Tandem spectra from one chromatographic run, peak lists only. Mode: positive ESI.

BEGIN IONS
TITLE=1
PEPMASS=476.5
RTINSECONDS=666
476.5 100
415.3 57
82.5 48
473.4 48
431.2 45
336.0 43
175.1 40
474.8 40
343.1 39
473.4 36
230.9 35
280.3 35
433.4 33
476.5 32
156.1 31
345.2 31
172.1 31
345.9 31
159.0 30
270.0 27
459.3 27
476.4 27
261.2 27
432.0 27
474.4 27
358.4 25
415.4 25
382.1 24
END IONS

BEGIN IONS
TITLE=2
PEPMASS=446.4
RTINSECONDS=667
446.4 100
226.9 43
446.5 37
159.0 35
129.0 27
381.3 26
105.1 25
224.9 25
226.4 24
174.8 23
127.1 23
175.1 22
192.2 22
257.1 22
289.0 22
347.9 22
320.3 21
126.1 21
189.0 21
222.9 21
290.4 21
194.5 20
189.0 20
264.3 20
268.3 20
280.9 20
326.3 20
322.4 19
END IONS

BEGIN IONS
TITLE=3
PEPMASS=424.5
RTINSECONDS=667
424.5 100
256.3 10
200.2 9
242.3 8
228.2 7
228.2 7
238.2 6
317.6 6
221.1 6
222.9 5
219.6 5
67.6 5
424.5 5
189.4 5
229.2 5
323.2 5
365.3 5
422.4 5
312.3 5
362.5 5
424.3 5
357.2 4
200.2 4
312.9 4
407.5 4
195.1 4
317.2 4
322.3 4
END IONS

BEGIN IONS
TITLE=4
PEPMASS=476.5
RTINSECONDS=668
476.4 100
135.0 80
476.6 65
240.2 62
135.0 59
476.3 59
305.1 56
341.2 52
343.3 47
404.4 47
267.1 44
363.2 44
95.1 43
476.3 43
476.5 43
159.0 42
172.1 41
444.3 41
444.4 41
116.1 40
411.1 39
227.1 38
286.0 37
473.3 36
474.8 36
346.2 35
180.1 32
444.4 32
END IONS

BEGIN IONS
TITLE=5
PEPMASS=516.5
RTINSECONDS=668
159.0 100
514.5 84
483.3 72
227.0 67
109.0 61
410.2 59
175.0 56
367.1 55
197.1 50
513.3 50
88.3 49
136.1 49
111.1 48
488.2 48
516.5 48
108.0 45
135.0 45
234.0 44
315.2 44
473.8 44
242.9 43
237.3 42
155.1 41
270.3 41
107.0 39
449.2 39
513.4 39
516.5 38
END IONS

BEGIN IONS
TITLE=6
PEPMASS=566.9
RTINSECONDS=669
227.0 100
159.0 34
282.3 29
566.6 18
510.6 17
520.6 17
522.5 17
137.1 15
521.6 14
563.4 13
254.3 13
255.3 12
206.1 11
478.5 11
169.9 11
409.8 10
72.9 10
284.3 10
168.7 10
420.9 10
564.5 10
228.0 10
492.6 10
235.2 9
283.3 9
507.3 9
565.3 9
228.3 9
END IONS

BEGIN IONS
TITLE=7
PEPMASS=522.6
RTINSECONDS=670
522.6 100
520.6 28
385.2 10
519.6 10
242.3 10
310.3 10
256.3 9
386.2 9
282.3 9
409.2 9
270.3 9
184.9 8
487.7 8
520.5 8
522.7 8
325.2 8
519.4 8
522.7 8
145.0 7
488.3 7
79.1 7
308.4 7
283.9 7
448.4 7
229.1 7
330.9 7
506.5 7
519.5 7
END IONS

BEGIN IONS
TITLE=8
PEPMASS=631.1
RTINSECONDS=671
227.0 100
159.0 37
628.4 23
611.5 22
629.5 21
157.1 17
631.1 17
191.8 16
242.9 16
629.6 16
131.0 15
165.1 15
473.3 15
342.9 15
355.0 15
361.2 15
628.3 14
380.8 13
629.4 13
362.9 13
428.2 13
570.8 13
126.5 13
207.9 13
241.1 13
567.4 13
628.6 13
535.2 12
END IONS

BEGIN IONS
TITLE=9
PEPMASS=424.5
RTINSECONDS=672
424.5 100
422.4 37
222.1 24
181.1 23
95.1 22
123.5 21
342.8 21
424.3 21
422.2 21
102.1 20
224.9 20
330.9 20
121.2 19
289.2 19
173.2 19
356.3 19
172.2 18
340.4 18
250.1 18
204.0 17
230.9 17
240.9 17
382.9 17
309.9 16
200.2 16
201.2 15
363.3 15
222.9 14
END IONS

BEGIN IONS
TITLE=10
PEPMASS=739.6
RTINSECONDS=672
739.5 100
226.9 78
377.3 57
227.9 41
159.0 37
503.5 37
362.9 36
471.2 36
739.6 35
346.3 34
499.1 33
400.9 33
581.8 32
683.5 32
698.6 30
266.0 29
465.1 28
537.5 28
404.2 28
387.3 27
737.6 27
279.5 26
385.3 26
527.3 26
737.8 26
571.8 25
266.0 25
538.4 25
END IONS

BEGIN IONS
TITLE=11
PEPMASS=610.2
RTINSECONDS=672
355.1 100
355.1 91
239.1 57
135.0 49
356.1 42
281.1 30
267.0 29
541.3 29
268.0 28
342.0 27
543.3 27
415.0 27
554.6 27
147.1 26
227.0 26
452.8 26
159.0 25
256.3 25
284.3 25
401.0 25
355.1 25
608.7 24
416.0 24
430.9 24
437.1 24
473.9 22
119.1 22
607.5 22
END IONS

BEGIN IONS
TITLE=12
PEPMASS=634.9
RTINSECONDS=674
227.0 100
159.0 30
228.0 14
228.9 14
494.6 13
362.9 13
411.3 12
491.8 11
266.0 11
314.0 10
559.3 10
349.3 10
430.9 10
230.9 10
582.7 10
498.2 9
225.0 9
294.9 9
183.1 9
425.2 9
79.5 9
464.5 9
321.2 8
259.1 8
431.8 8
568.4 8
433.4 8
500.2 8
END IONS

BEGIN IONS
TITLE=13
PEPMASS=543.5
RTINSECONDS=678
543.5 100
159.0 43
135.0 33
543.5 32
216.9 25
56.3 24
541.5 22
209.1 21
190.9 21
543.4 21
269.0 20
484.8 20
247.1 19
496.5 19
512.8 19
477.2 18
271.0 18
539.7 17
497.4 16
543.6 15
259.0 15
270.3 15
541.4 15
472.8 15
496.9 14
501.3 14
279.1 13
311.5 13
END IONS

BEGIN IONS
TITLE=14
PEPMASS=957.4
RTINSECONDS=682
227.0 100
294.9 64
295.2 22
159.0 19
686.4 18
685.4 17
295.2 16
297.1 13
79.0 12
228.0 12
362.9 12
686.4 11
775.8 11
818.4 11
292.2 10
295.1 10
198.4 10
678.9 9
293.1 9
61.7 9
137.1 9
296.2 9
701.4 9
851.8 9
294.1 8
292.1 8
772.7 8
53.1 8
END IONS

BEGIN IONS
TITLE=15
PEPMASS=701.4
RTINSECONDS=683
227.0 100
701.4 46
362.9 23
294.9 17
701.6 15
701.3 15
129.1 12
665.3 12
280.8 12
55.3 11
208.0 11
698.5 10
64.7 10
430.9 10
181.1 10
120.1 9
228.0 9
364.0 9
523.2 9
209.1 9
663.4 9
701.6 9
158.8 8
159.0 8
340.5 8
430.9 8
438.3 8
489.4 8
END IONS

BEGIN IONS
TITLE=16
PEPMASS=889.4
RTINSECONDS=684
227.0 100
225.1 17
159.0 14
225.2 11
232.1 10
494.6 10
228.1 10
227.2 10
480.5 10
174.5 9
685.4 9
191.3 9
228.0 9
229.1 9
230.2 9
487.4 9
686.5 9
223.1 9
227.1 8
228.3 8
685.4 8
161.0 8
228.1 8
812.4 8
245.0 8
747.2 8
227.2 7
554.9 7
END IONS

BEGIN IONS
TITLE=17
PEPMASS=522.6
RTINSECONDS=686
522.6 100
520.6 55
520.3 25
270.3 20
236.2 17
141.1 16
123.1 15
271.3 13
181.1 13
519.4 12
522.4 12
131.2 12
159.0 12
211.1 12
367.9 12
400.5 12
251.1 11
457.3 11
461.3 11
522.8 11
130.0 11
292.1 11
355.8 10
284.2 10
520.7 10
520.7 10
253.0 9
61.3 9
END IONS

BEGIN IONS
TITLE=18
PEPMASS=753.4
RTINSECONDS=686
226.9 100
685.4 61
686.5 41
717.4 33
138.1 30
709.4 28
639.1 27
339.2 26
580.4 26
386.2 25
588.5 25
685.5 25
660.4 23
619.5 22
286.3 22
712.4 22
748.9 22
293.1 21
469.9 21
483.2 21
494.6 21
575.3 21
712.4 21
258.1 20
313.2 20
749.6 20
260.2 19
434.9 19
END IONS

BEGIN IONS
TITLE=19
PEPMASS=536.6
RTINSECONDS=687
536.6 100
254.3 22
198.0 21
492.5 20
159.0 17
266.0 16
160.0 15
536.7 15
111.5 14
226.9 14
154.0 14
159.0 14
270.3 13
130.0 13
361.0 13
533.5 13
262.7 12
521.6 12
201.0 12
494.5 12
533.3 12
534.4 12
153.1 12
161.0 12
302.1 12
533.4 12
534.5 12
536.3 12
END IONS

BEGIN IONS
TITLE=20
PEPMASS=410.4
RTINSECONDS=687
410.4 100
158.2 80
111.7 35
172.2 35
291.2 34
146.6 33
83.2 29
186.2 28
194.2 27
219.1 27
353.1 27
159.2 25
158.2 23
340.6 23
75.9 23
223.1 22
307.8 21
269.3 20
281.9 20
376.3 20
140.1 20
189.0 20
189.2 20
408.2 18
98.1 17
141.0 16
301.1 14
142.1 12
END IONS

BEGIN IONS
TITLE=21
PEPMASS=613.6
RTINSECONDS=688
613.5 100
159.0 89
611.5 83
271.0 82
216.9 76
226.9 71
217.0 68
265.1 62
611.5 61
99.8 56
583.4 55
568.3 54
397.2 52
197.1 51
448.4 51
450.3 48
267.2 46
329.3 46
343.1 46
613.5 46
531.3 44
557.5 43
286.3 42
227.0 39
298.9 39
570.8 39
610.7 39
611.3 39
END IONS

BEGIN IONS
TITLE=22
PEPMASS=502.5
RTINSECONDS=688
159.0 100
502.5 67
108.1 44
188.0 39
59.8 38
91.0 37
199.0 37
255.1 37
345.9 37
445.3 37
301.2 36
160.0 34
227.0 34
298.9 34
485.4 33
111.1 32
247.0 30
500.5 29
443.3 28
498.6 28
147.0 28
171.0 28
140.5 27
323.1 27
389.3 27
457.3 27
500.4 26
502.4 26
END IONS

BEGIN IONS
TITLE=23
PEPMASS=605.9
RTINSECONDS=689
226.9 100
266.0 85
585.5 54
603.5 53
603.3 44
605.9 44
587.4 40
237.1 39
462.4 39
501.4 39
233.1 38
271.0 38
334.0 37
545.5 37
480.4 37
227.0 35
218.1 33
284.0 33
404.9 33
552.6 33
539.4 32
566.4 32
473.4 31
553.6 31
605.7 31
418.4 30
602.5 30
275.3 29
END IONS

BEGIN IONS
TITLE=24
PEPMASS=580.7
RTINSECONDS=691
254.3 100
282.3 85
308.9 69
492.5 69
284.3 60
492.6 53
227.0 39
140.1 36
492.5 36
515.5 34
283.3 34
159.0 32
176.0 30
240.9 30
580.4 29
243.0 28
493.5 28
548.8 28
533.3 27
242.9 26
159.0 26
229.8 26
510.6 26
130.0 25
255.3 25
133.0 25
365.3 23
543.4 23
END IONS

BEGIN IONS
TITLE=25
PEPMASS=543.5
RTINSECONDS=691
543.5 100
543.3 81
120.0 79
55.7 73
159.0 71
350.4 64
271.0 62
363.9 62
278.2 58
535.8 58
113.1 56
265.4 53
543.3 53
541.5 52
270.3 49
227.0 48
405.3 47
457.4 47
483.3 45
522.8 45
344.8 44
540.4 44
541.4 44
543.4 44
259.0 41
364.2 41
135.0 40
189.0 40
END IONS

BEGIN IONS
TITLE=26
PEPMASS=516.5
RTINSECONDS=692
227.0 100
159.0 90
514.4 88
516.5 83
429.3 77
516.4 77
311.1 75
174.9 74
121.1 73
108.0 65
106.9 62
435.8 60
110.0 58
329.3 57
513.4 57
193.1 51
174.1 49
381.3 49
268.3 47
271.3 46
455.4 46
334.8 44
406.3 44
222.9 43
364.9 43
242.9 42
314.3 42
514.3 42
END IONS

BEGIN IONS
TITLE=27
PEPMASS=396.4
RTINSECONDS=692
396.4 100
189.0 32
356.1 29
157.1 28
284.3 26
243.1 25
291.2 25
191.0 23
301.4 23
285.3 22
330.2 22
125.1 21
335.1 20
179.0 19
351.1 18
394.2 17
382.2 15
237.1 14
378.4 14
211.6 10
284.9 9
311.2 9
154.9 3
384.0 3
END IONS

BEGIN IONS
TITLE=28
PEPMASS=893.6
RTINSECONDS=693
226.9 100
539.2 60
539.3 58
615.2 49
240.1 46
583.3 44
893.5 43
668.8 42
759.3 41
893.6 41
430.9 40
613.2 40
466.2 39
604.5 38
327.1 37
353.9 37
413.3 37
266.1 36
228.0 35
448.4 35
159.0 33
362.9 33
687.8 33
695.5 33
735.8 33
817.6 33
488.9 32
556.8 32
END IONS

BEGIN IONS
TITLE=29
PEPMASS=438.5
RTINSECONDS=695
438.5 100
438.2 24
371.2 21
301.1 18
214.2 17
399.2 15
186.2 14
333.2 14
335.2 14
341.3 13
84.1 13
328.1 13
397.3 12
301.2 11
381.3 11
227.2 11
280.5 11
284.3 11
316.8 11
200.2 10
185.2 9
221.1 9
233.8 9
436.1 9
421.2 8
438.6 8
438.6 7
410.3 7
END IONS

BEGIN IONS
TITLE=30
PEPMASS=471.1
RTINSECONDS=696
172.1 100
159.0 78
116.1 76
130.0 59
471.3 58
330.9 57
469.4 51
128.1 48
286.0 42
173.1 41
263.9 41
268.0 40
314.1 40
339.2 40
468.4 39
191.0 37
133.0 35
268.3 35
129.8 34
162.9 33
131.0 31
221.1 30
64.6 29
333.0 26
288.0 22
266.9 19
343.2 15
455.9 15
END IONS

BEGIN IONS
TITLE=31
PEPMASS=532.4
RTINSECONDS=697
532.6 100
532.4 86
482.4 73
332.2 61
327.2 60
483.4 60
228.0 59
216.2 56
529.4 56
399.1 54
321.2 52
329.2 52
430.8 52
449.4 52
532.5 52
305.1 51
105.0 49
159.0 49
173.1 49
306.3 49
151.1 48
170.6 48
252.2 48
133.7 47
398.9 45
330.3 42
457.4 42
293.1 41
END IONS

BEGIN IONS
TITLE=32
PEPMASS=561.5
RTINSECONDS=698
330.9 100
561.4 89
561.5 75
308.9 70
559.4 65
559.5 64
445.4 59
142.9 55
518.3 50
542.4 48
218.9 47
284.3 45
359.2 43
153.1 41
226.9 41
546.4 40
315.2 39
159.0 38
244.3 37
268.3 37
492.6 37
285.3 36
240.9 35
298.9 35
331.9 34
384.9 34
307.3 33
558.5 33
END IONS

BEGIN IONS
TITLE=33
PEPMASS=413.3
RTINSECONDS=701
413.4 100
96.7 40
135.0 34
172.1 33
413.3 33
141.1 32
69.6 30
141.0 28
224.9 27
279.9 27
397.4 27
332.1 27
222.9 26
301.2 26
251.1 23
371.2 20
116.1 19
345.2 16
299.0 12
156.1 9
END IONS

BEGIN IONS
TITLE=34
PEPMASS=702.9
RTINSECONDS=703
227.0 100
362.9 34
294.9 22
430.9 16
699.4 14
159.0 11
363.0 10
197.1 10
700.4 8
483.2 8
220.1 7
700.5 7
192.2 7
545.5 7
363.8 7
560.5 7
122.3 7
568.4 7
599.3 7
91.0 7
702.5 7
364.9 7
475.4 7
566.5 7
52.2 7
159.0 7
447.3 7
531.3 7
END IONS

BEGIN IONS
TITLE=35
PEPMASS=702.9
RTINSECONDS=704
227.0 100
362.9 27
228.0 25
294.9 25
430.9 19
125.0 9
543.5 9
419.4 8
431.3 8
660.6 8
569.3 8
276.9 8
363.9 8
159.0 7
161.1 7
309.1 7
699.5 7
182.1 7
295.0 7
700.5 7
700.6 7
161.0 7
364.9 7
367.1 7
614.5 7
671.6 7
571.5 7
587.2 7
END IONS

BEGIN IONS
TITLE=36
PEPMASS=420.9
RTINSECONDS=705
218.9 100
419.3 92
240.9 90
419.3 89
159.0 86
216.9 61
418.2 61
418.2 59
291.9 55
330.9 55
419.2 54
321.2 53
419.2 52
153.0 50
226.9 50
237.1 50
251.1 48
421.2 48
217.0 46
284.1 46
45.9 45
329.2 45
419.3 45
154.2 43
418.4 43
175.9 42
216.9 41
307.2 39
END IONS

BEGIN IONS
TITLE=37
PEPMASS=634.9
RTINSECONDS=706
227.0 100
159.0 24
362.9 18
633.1 11
74.3 11
45.2 10
135.0 10
82.9 10
119.8 10
632.9 10
282.3 10
569.4 9
197.3 9
431.0 8
614.5 8
102.5 8
146.7 8
363.9 8
633.3 8
185.8 8
280.3 8
333.9 8
165.1 7
198.0 7
227.9 7
312.4 7
430.9 7
569.3 7
END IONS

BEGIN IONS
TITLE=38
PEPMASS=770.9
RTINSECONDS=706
226.9 100
362.9 72
430.9 35
770.7 30
768.6 23
265.9 21
431.9 20
621.4 20
156.9 19
498.9 19
566.9 19
234.2 18
257.1 18
364.0 18
536.3 18
173.4 16
312.9 16
353.3 16
71.2 16
294.9 16
159.0 16
184.1 16
227.0 16
60.2 15
238.1 15
245.2 15
366.2 15
186.1 15
END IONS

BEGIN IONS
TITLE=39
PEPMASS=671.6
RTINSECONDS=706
671.6 100
227.0 79
668.6 52
362.9 51
669.6 50
498.9 47
668.5 43
123.1 42
498.9 39
671.4 39
387.2 39
475.5 38
363.0 37
311.3 36
420.3 36
603.5 36
227.9 35
388.2 35
527.5 35
640.4 35
667.7 34
669.3 34
671.4 34
267.1 34
430.9 34
497.9 33
507.2 33
527.5 33
END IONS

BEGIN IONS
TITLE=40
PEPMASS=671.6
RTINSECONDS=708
266.0 100
527.5 89
671.6 58
159.0 56
465.2 48
124.1 41
555.5 41
197.8 38
237.1 33
283.0 33
283.3 33
431.4 33
669.5 33
528.5 32
373.3 31
556.8 31
669.4 31
226.9 31
528.5 28
97.8 26
447.4 26
671.4 26
384.4 25
605.3 25
668.5 25
403.3 25
446.4 25
458.9 25
END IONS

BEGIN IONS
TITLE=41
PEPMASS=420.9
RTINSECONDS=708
421.2 100
159.0 81
421.3 65
216.9 56
320.2 52
172.1 50
176.0 49
160.0 48
203.1 46
308.9 46
287.1 44
173.2 43
264.2 43
172.2 42
241.0 41
245.1 41
361.2 41
292.3 40
147.0 37
374.3 35
401.3 35
361.3 34
133.0 33
409.9 33
218.9 32
381.3 32
418.4 32
216.8 31
END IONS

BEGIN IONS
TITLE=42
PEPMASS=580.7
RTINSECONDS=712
282.3 100
226.9 99
256.3 79
492.6 54
254.3 51
580.6 45
284.3 38
492.6 38
235.2 36
283.3 36
266.0 34
159.0 34
197.1 33
139.9 31
263.4 31
240.3 30
271.0 30
308.9 30
48.7 30
80.1 30
223.1 30
241.3 30
329.2 30
243.9 28
338.3 28
521.3 28
580.4 28
181.2 28
END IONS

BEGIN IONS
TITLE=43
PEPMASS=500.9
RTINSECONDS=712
226.9 100
159.0 41
227.9 10
294.9 8
362.9 8
243.9 8
205.1 7
242.9 7
250.0 7
500.5 7
499.4 7
228.0 6
363.9 6
487.9 6
160.0 6
172.1 6
257.5 6
117.2 6
471.7 6
51.0 6
146.7 6
247.1 6
497.6 6
141.3 6
202.5 6
121.0 5
229.6 5
323.0 5
END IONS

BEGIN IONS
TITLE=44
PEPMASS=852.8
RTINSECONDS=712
488.9 100
693.7 95
227.0 89
227.0 86
674.8 86
606.9 81
469.9 77
471.1 77
756.8 77
604.8 70
242.1 67
256.3 67
435.4 67
469.2 66
496.6 64
534.8 64
148.7 62
410.8 62
430.9 62
578.1 61
599.5 61
664.8 61
362.9 59
310.9 58
361.3 58
659.7 58
215.3 56
363.9 56
END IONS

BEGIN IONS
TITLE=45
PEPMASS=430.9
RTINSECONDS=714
159.0 100
227.0 37
311.3 18
91.0 18
416.3 16
116.1 15
121.7 15
209.2 14
429.3 13
77.4 13
91.1 13
293.1 12
431.3 12
249.1 12
313.3 11
319.1 11
347.3 11
256.1 10
327.2 10
431.3 10
160.0 10
259.1 10
185.0 9
300.9 9
310.3 8
415.4 7
121.0 6
229.0 6
END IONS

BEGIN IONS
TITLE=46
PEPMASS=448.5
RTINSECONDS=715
448.5 100
196.2 37
107.7 23
332.3 22
445.3 20
330.2 18
334.9 18
159.0 18
179.2 18
445.3 17
176.0 17
122.1 16
108.1 15
150.1 15
448.3 15
107.1 15
178.2 15
405.3 15
193.2 14
350.3 14
206.2 14
321.3 14
192.2 14
420.4 14
422.4 14
61.3 13
245.1 13
389.2 13
END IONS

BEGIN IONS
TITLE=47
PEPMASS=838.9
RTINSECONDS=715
430.9 100
227.0 83
362.9 66
498.9 40
295.0 23
566.9 20
768.6 18
431.9 17
435.0 16
408.3 16
580.3 15
441.2 15
176.1 14
266.0 14
838.5 14
216.9 13
634.9 13
97.1 13
294.9 13
301.1 13
364.9 13
228.0 12
634.9 12
567.3 11
636.9 11
679.4 11
231.2 11
697.7 11
END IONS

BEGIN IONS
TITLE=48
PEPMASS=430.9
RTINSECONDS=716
159.0 100
227.0 58
91.0 35
161.0 24
102.6 23
99.4 23
96.8 21
63.3 21
138.6 19
55.3 18
228.0 18
272.3 18
363.2 18
115.6 18
45.9 18
322.9 18
231.8 17
429.3 17
115.7 16
429.3 16
431.3 16
311.3 15
181.0 15
369.6 15
306.9 14
369.2 14
393.2 13
345.3 13
END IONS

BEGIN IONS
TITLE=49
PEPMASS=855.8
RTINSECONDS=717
855.7 100
573.5 44
431.0 42
474.4 33
447.0 33
228.0 31
626.8 30
210.1 29
447.9 29
516.9 29
852.7 29
242.9 28
535.8 28
853.7 27
183.1 27
498.9 27
274.1 26
585.1 26
463.3 25
559.5 25
855.5 25
239.2 25
853.3 25
855.9 25
226.9 24
430.9 24
515.0 24
624.8 24
END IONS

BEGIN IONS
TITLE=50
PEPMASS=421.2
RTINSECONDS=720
419.3 100
419.2 75
218.9 44
262.9 43
222.1 41
159.0 40
300.2 39
153.1 37
158.2 37
223.9 37
419.2 37
421.2 36
421.3 36
216.9 35
251.1 35
223.1 34
421.2 34
240.9 33
308.2 32
222.9 32
353.1 32
207.8 31
391.3 31
222.9 30
315.2 30
321.1 30
307.2 29
172.2 26
END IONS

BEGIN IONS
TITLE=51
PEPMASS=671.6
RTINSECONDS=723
527.5 100
218.1 73
227.0 63
667.6 61
266.0 60
423.3 50
671.6 48
363.2 40
668.6 38
193.1 37
669.6 36
671.4 36
159.0 34
334.3 34
585.5 34
227.0 34
624.8 34
431.3 33
618.0 32
671.5 32
487.4 31
543.4 31
302.0 29
441.9 29
507.2 29
629.5 28
660.8 28
198.0 27
END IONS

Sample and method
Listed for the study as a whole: Acropora yongei, Pocillopora damicornis, Bryopsis, Halimeda
Instrument: maXis
This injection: method: maXis instrument
Title: coral-algae laboratory interaction experiments
